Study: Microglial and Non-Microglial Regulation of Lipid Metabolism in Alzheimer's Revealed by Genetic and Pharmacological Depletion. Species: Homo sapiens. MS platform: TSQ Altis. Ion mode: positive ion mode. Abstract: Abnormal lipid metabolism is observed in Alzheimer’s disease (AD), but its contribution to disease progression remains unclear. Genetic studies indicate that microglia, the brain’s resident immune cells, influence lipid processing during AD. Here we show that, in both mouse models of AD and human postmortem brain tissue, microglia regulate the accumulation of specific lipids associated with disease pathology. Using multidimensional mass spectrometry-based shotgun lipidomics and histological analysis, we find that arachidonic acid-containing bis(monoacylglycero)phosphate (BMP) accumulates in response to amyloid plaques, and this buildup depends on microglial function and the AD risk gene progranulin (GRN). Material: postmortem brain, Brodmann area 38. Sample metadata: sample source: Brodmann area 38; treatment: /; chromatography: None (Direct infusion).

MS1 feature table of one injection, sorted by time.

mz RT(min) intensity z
580.3 0.90 2.3e5 -
938.2 0.90 2.2e5 -
950.2 0.90 2.2e5 -
514.3 0.90 1.5e5 -
558.0 0.90 1.4e5 -
641.2 0.92 2.6e5 -
903.1 0.92 2.5e5 -
862.9 0.92 2.5e5 -
593.7 0.92 2.3e5 -
676.9 0.92 2.3e5 -
984.2 0.92 2.1e5 -
944.2 0.92 1.9e5 -
552.3 0.92 1.7e5 -
919.5 0.94 2.5e5 -
868.9 0.94 2.4e5 -
592.0 0.94 2.4e5 -
993.0 0.94 2.0e5 -
886.0 0.95 2.6e5 -
967.7 0.95 2.5e5 -
966.0 0.95 2.5e5 -
598.5 0.95 2.4e5 -
895.7 0.95 2.3e5 -
628.4 0.95 2.3e5 -
555.1 0.95 2.2e5 -
939.2 0.95 2.1e5 -
751.9 0.97 2.5e5 -
658.4 0.97 2.4e5 -
729.8 0.97 2.3e5 -
970.2 0.97 2.2e5 -
720.0 0.97 2.1e5 -
988.1 0.97 2.0e5 -
937.9 0.97 1.9e5 -
895.3 0.99 2.5e5 -
627.9 0.99 2.4e5 -
957.2 0.99 2.3e5 1
918.7 0.99 2.3e5 -
584.4 0.99 2.1e5 -
642.0 0.99 2.1e5 -
971.7 0.99 1.9e5 -
980.7 0.99 1.5e5 -
925.6 1.00 2.6e5 -
997.5 1.00 2.6e5 -
881.4 1.00 2.5e5 -
885.2 1.00 2.5e5 -
981.9 1.00 2.4e5 -
871.8 1.00 2.3e5 -
685.6 1.00 2.3e5 -
991.8 1.00 2.3e5 -
706.7 1.00 2.1e5 -
908.8 1.00 1.9e5 -
854.1 1.00 1.9e5 -
941.7 5.02 2.6e5 -
610.5 5.02 2.4e5 -
865.0 5.02 2.3e5 -
839.1 5.02 1.5e5 -
956.9 5.04 1.7e5 -
851.3 5.05 2.5e5 -
728.7 5.05 2.5e5 -
615.0 5.05 2.5e5 -
688.0 5.05 2.4e5 -
657.8 5.05 2.3e5 -
616.2 5.05 2.3e5 -
829.1 5.05 2.2e5 -
973.2 5.05 2.1e5 -
925.0 5.06 2.6e5 -
707.2 5.06 2.2e5 -
874.0 5.06 2.1e5 -
992.2 5.06 2.1e5 -
874.8 5.06 2.0e5 -
943.3 5.06 1.7e5 -
661.3 5.08 2.6e5 -
917.2 5.08 2.3e5 -
997.0 5.08 2.1e5 -
938.8 5.08 2.0e5 -
955.0 5.08 1.9e5 -
926.7 5.09 2.2e5 -
960.7 5.10 2.5e5 -
978.9 5.10 2.1e5 -
919.5 5.10 2.0e5 -
719.9 5.12 2.4e5 -
990.2 5.12 2.2e5 -
715.0 5.14 2.5e5 -
896.2 5.14 2.3e5 -
975.5 5.14 2.1e5 -
612.7 5.14 2.1e5 -
887.8 5.14 2.0e5 -
967.5 5.16 2.4e5 -
865.9 5.16 2.2e5 -
998.5 5.16 2.0e5 -
916.9 5.16 2.0e5 -
858.5 5.17 2.5e5 -
866.9 5.17 2.5e5 -
646.2 5.17 2.3e5 -
909.5 5.17 2.3e5 -
628.6 5.17 1.9e5 -
938.4 5.18 2.5e5 -
896.7 5.18 2.4e5 -
995.8 5.18 2.2e5 -
950.9 5.18 2.2e5 -
998.2 5.20 2.2e5 -
